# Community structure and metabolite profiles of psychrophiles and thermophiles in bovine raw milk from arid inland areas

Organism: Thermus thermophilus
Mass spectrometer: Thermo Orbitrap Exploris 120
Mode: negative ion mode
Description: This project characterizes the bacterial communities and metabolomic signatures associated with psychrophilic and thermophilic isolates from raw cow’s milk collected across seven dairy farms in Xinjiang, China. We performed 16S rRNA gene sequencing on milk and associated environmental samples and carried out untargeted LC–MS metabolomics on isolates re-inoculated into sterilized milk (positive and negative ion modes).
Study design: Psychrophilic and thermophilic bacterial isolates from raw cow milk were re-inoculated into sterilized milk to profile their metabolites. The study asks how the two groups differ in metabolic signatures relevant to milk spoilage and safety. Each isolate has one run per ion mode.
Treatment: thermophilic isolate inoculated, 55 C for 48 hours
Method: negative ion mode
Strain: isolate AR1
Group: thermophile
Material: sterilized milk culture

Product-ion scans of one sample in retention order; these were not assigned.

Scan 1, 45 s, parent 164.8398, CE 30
| 75.0092 | 2 |,
| 120.0457 | 1 |,
| 121.0298 | 9 |,
| 136.9327 | 2 |,
| 137.0251 | 1 |,
| 147.0447 | 1 |,
| 164.8394 | 100 |

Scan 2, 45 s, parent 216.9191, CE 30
| 66.9681 | 34 |,
| 108.5979 | 36 |,
| 134.5440 | 35 |,
| 144.5850 | 40 |,
| 151.5057 | 38 |,
| 160.5506 | 34 |,
| 178.9457 | 100 |

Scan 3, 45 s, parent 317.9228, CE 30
| 61.9885 | 100 |,
| 116.9289 | 4 |,
| 149.1524 | 5 |,
| 236.9168 | 22 |,
| 277.8770 | 5 |

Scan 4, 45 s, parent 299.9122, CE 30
| 61.9885 | 100 |,
| 99.9670 | 2 |,
| 202.2335 | 2 |

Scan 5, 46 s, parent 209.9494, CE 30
| 61.9885 | 100 |,
| 64.0192 | 4 |,
| 108.0270 | 4 |,
| 112.9951 | 4 |,
| 209.9494 | 60 |

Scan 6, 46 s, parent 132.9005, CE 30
| 43.0239 | 2 |,
| 72.2737 | 2 |,
| 81.7933 | 2 |,
| 92.8205 | 2 |,
| 132.9006 | 100 |

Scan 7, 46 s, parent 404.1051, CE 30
| 61.9885 | 100 |

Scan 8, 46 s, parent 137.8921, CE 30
| 41.9687 | 4 |,
| 93.0348 | 5 |,
| 93.0460 | 11 |,
| 137.8920 | 100 |

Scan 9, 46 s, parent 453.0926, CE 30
| 110.9760 | 100 |

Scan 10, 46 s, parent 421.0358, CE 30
| 78.9190 | 100 |,
| 120.7122 | 12 |,
| 167.7678 | 11 |,
| 175.6599 | 12 |,
| 182.7096 | 12 |

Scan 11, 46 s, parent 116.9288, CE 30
| 73.0296 | 9 |,
| 94.1312 | 3 |,
| 99.9259 | 4 |,
| 116.9289 | 100 |

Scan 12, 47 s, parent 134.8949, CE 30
| 134.8596 | 1 |,
| 134.8683 | 1 |,
| 134.8951 | 100 |,
| 134.9222 | 1 |,
| 134.9397 | 1 |
